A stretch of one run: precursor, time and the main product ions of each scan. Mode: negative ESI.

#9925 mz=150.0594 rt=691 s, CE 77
Product m/z	rel_int
105.066	9999
132.049	5082
150.060	3420
106.069	3296
72.959	446
112.868	352
44.992	350
98.874	347
43.044	343

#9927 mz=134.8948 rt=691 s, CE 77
Product m/z	rel_int
134.895	9999
99.926	1410
90.047	242
121.015	173

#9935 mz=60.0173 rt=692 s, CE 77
Product m/z	rel_int
60.017	9999

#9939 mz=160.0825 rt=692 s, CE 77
Product m/z	rel_int
160.083	9999
98.063	4926
117.928	2322
143.055	2253
120.903	1695
42.026	1651

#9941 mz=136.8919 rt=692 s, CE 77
Product m/z	rel_int
136.892	9999
99.926	925

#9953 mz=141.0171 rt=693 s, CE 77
Product m/z	rel_int
59.014	9999

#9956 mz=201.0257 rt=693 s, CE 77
Product m/z	rel_int
59.014	9999
95.408	490
154.873	477
118.499	433
73.016	425

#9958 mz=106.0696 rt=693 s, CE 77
Product m/z	rel_int
106.070	9999
65.015	1053
59.997	718

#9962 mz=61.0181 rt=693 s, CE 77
Product m/z	rel_int
61.018	9999

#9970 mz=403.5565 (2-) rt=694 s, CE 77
Product m/z	rel_int
134.047	9999
339.079	3574
461.054	2456
272.957	2243
158.926	2027
728.156	1858
381.090	1612
101.670	1608
178.772	1468
214.413	1424

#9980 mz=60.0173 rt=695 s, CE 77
Product m/z	rel_int
60.017	9999

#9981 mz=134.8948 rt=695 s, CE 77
Product m/z	rel_int
134.895	9999
99.926	1076
90.047	526
91.051	192
118.014	161
73.021	77

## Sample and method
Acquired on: Thermo Orbitrap Exploris 240
Run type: pooled QC
Sample: material: Bacterial cells
Data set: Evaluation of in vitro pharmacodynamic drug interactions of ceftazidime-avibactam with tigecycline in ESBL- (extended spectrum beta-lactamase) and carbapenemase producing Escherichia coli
